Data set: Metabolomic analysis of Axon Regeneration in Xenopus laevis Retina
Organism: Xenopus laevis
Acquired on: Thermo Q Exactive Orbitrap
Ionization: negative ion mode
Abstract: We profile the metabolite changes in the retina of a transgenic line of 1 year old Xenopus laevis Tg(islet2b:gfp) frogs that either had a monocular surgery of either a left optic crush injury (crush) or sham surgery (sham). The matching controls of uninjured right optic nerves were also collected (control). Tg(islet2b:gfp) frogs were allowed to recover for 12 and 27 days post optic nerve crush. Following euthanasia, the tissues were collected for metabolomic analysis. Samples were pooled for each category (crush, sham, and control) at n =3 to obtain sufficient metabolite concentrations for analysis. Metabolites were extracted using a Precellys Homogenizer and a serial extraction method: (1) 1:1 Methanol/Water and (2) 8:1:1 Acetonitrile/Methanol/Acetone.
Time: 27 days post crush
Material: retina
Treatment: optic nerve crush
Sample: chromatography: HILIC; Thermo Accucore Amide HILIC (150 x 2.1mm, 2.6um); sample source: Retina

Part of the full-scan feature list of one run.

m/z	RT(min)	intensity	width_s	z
300.0970	3.83	2.1e4	15	-
119.9927	3.83	2.0e4	7	-
130.0135	3.83	1.9e4	5	-
445.6758	3.83	1.8e4	10	-
220.8140	3.83	1.5e4	10	-
156.8859	3.83	1.4e4	10	-
120.9267	3.83	1.2e4	8	-
161.0714	3.83	9.7e3	10	-
208.9343	3.83	8.7e3	12	-
187.8604	3.85	2.0e5	5	-
160.8428	3.85	7.6e4	8	-
136.8907	3.85	4.9e4	9	-
145.9226	3.85	3.9e4	9	-
789.3872	3.85	2.9e4	6	-
118.9297	3.85	2.6e4	6	-
137.0069	3.85	1.5e4	10	-
115.9195	3.87	1.4e5	8	-
153.8677	3.87	6.2e4	10	-
179.8915	3.87	5.0e4	8	-
155.8648	3.87	4.6e4	10	-
117.9276	3.87	4.3e4	10	-
172.1109	3.87	3.4e4	7	-
150.8886	3.87	3.3e4	8	-
99.9246	3.87	3.0e4	9	-
173.9255	3.87	2.5e4	9	-
91.9976	3.87	1.6e4	8	-
249.9419	3.87	1.6e4	8	-
182.8995	3.87	1.2e4	17	-
146.9210	3.87	1.1e4	7	-
160.9175	3.90	2.8e4	7	-
287.0847	3.94	1.7e5	9	-
215.1382	3.94	1.7e5	6	-
156.0560	3.94	1.6e5	4	-
148.0065	3.94	1.5e5	6	-
172.0904	3.94	1.5e5	13	-
391.1896	3.94	1.4e5	8	-
166.8326	3.94	1.4e5	9	-
135.0749	3.94	1.0e5	10	-
172.0935	3.94	9.1e4	14	-
203.7988	3.94	8.7e4	9	-
